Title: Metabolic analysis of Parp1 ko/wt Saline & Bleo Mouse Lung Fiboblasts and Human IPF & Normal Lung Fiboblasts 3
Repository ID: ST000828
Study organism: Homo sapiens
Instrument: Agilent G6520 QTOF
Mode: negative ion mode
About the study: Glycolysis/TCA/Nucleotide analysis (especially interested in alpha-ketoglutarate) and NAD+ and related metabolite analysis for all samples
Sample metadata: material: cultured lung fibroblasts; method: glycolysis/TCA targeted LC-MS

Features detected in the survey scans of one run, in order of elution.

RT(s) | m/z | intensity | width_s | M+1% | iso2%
642 | 208.934 | 1.7e3 | 19 | - | -
642 | 373.206 | 1.2e3 | 14 | - | -
642 | 188.092 | 8.8e2 | 11 | - | -
642 | 210.932 | 8.4e2 | 12 | - | -
642 | 217.116 | 8.2e2 | 17 | - | -
642 | 305.016 | 6.8e2 | 8 | - | -
642 | 390.829 | 6.0e2 | 9 | - | -
643 | 176.039 | 7.7e2 | 8 | - | -
644 | 304.095 | 1.6e3 | 8 | - | -
644 | 235.040 | 1.0e3 | 16 | - | -
644 | 250.039 | 7.4e2 | 27 | - | -
645 | 364.913 | 9.5e2 | 8 | - | -
645 | 535.167 | 7.4e2 | 12 | - | -
645 | 414.199 | 7.3e2 | 13 | - | -
646 | 402.962 | 1.1e3 | 9 | - | -
646 | 376.963 | 6.1e2 | 8 | - | -
646 | 253.218 | 5.8e2 | 6 | - | -
646 | 154.945 | 5.8e2 | 31 | - | -
647 | 280.975 | 1.7e3 | 8 | - | -
647 | 220.063 | 1.6e3 | 15 | - | -
647 | 226.968 | 8.7e2 | 9 | - | -
647 | 189.005 | 8.5e2 | 19 | - | -
647 | 323.097 | 7.5e2 | 14 | - | -
647 | 304.946 | 7.0e2 | 9 | - | -
647 | 147.062 | 6.9e2 | 15 | - | -
647 | 1034.991 | 6.0e2 | 92 | - | -
647 | 884.008 | 5.8e2 | 26 | - | -
648 | 984.008 | 1.2e3 | 23 | - | -
648 | 1007.991 | 8.1e2 | 22 | - | -
648 | 193.050 | 8.1e2 | 10 | - | -
648 | 154.174 | 7.5e2 | 23 | - | -
649 | 510.321 | 7.2e2 | 6 | - | -
650 | 280.978 | 1.6e3 | 8 | - | -
650 | 274.004 | 9.5e2 | 17 | - | -
651 | 253.045 | 8.5e2 | 8 | - | -
651 | 582.256 | 6.2e2 | 6 | - | -
652 | 335.076 | 6.0e2 | 19 | - | -
653 | 212.019 | 9.8e2 | 29 | - | -
653 | 130.051 | 7.4e2 | 17 | - | -
655 | 910.029 | 1.5e3 | 16 | 28 | -
655 | 288.987 | 1.1e3 | 11 | - | -
655 | 429.095 | 8.9e2 | 13 | - | -
655 | 419.082 | 6.6e2 | 8 | - | -
655 | 214.180 | 6.3e2 | 17 | - | -
655 | 766.535 | 6.1e2 | 6 | - | -
655 | 570.280 | 5.9e2 | 13 | - | -
656 | 193.054 | 9.4e2 | 8 | - | -
656 | 203.025 | 9.4e2 | 7 | - | -
656 | 451.083 | 6.3e2 | 13 | - | -
657 | 174.993 | 6.2e2 | 9 | - | -
658 | 287.980 | 1.5e3 | 27 | - | -
658 | 269.068 | 7.7e2 | 9 | - | -
658 | 279.068 | 6.8e2 | 8 | - | -
658 | 1063.020 | 5.9e2 | 33 | - | -
659 | 135.043 | 7.9e2 | 17 | - | -
660 | 982.300 | 7.6e2 | 7 | - | -
661 | 134.894 | 1.4e3 | 84 | - | -
661 | 546.278 | 7.8e2 | 18 | - | -
662 | 115.075 | 1.1e3 | 65 | - | -
662 | 156.989 | 6.4e2 | 6 | - | -
662 | 417.064 | 5.8e2 | 8 | - | -
663 | 274.048 | 1.1e3 | 11 | - | -
663 | 399.188 | 8.3e2 | 20 | - | -
663 | 116.036 | 7.2e2 | 5 | - | -
663 | 249.972 | 5.9e2 | 7 | - | -
664 | 285.101 | 1.1e3 | 28 | - | -
664 | 203.020 | 8.3e2 | 13 | - | -
664 | 208.937 | 6.4e2 | 15 | - | -
665 | 522.282 | 1.1e3 | 16 | - | -
665 | 116.973 | 9.9e2 | 7 | - | -
666 | 227.202 | 1.3e3 | 44 | - | -
667 | 116.070 | 9.8e2 | 20 | - | -
667 | 144.030 | 7.8e2 | 12 | - | -
668 | 199.072 | 1.7e3 | 12 | - | -
668 | 126.017 | 5.9e2 | 12 | - | -
670 | 116.970 | 1.1e3 | 6 | - | -
670 | 284.265 | 1.1e3 | 18 | - | -
671 | 176.043 | 1.1e3 | 28 | - | -
671 | 171.029 | 7.6e2 | 11 | - | -
671 | 279.232 | 6.7e2 | 21 | - | -
673 | 193.055 | 9.0e2 | 11 | - | -
673 | 438.160 | 8.8e2 | 13 | - | -
673 | 299.005 | 6.3e2 | 5 | - | -
674 | 276.060 | 8.4e2 | 13 | - | -
674 | 156.991 | 6.6e2 | 7 | - | -
674 | 203.022 | 6.0e2 | 10 | - | -
674 | 199.167 | 5.9e2 | 11 | - | -
675 | 192.957 | 6.5e2 | 26 | - | -
675 | 212.021 | 6.4e2 | 15 | - | -
675 | 496.266 | 6.4e2 | 16 | - | -
676 | 171.026 | 6.3e2 | 21 | - | -
677 | 216.086 | 8.5e2 | 12 | - | -
677 | 136.891 | 7.4e2 | 36 | - | -
677 | 292.033 | 5.8e2 | 9 | - | -
677 | 269.248 | 5.8e2 | 12 | - | -
678 | 347.142 | 1.5e3 | 9 | - | -
678 | 210.038 | 9.2e2 | 17 | - | -
678 | 257.079 | 6.9e2 | 9 | - | -
679 | 347.145 | 1.1e3 | 13 | - | -
680 | 322.074 | 1.2e3 | 7 | - | -
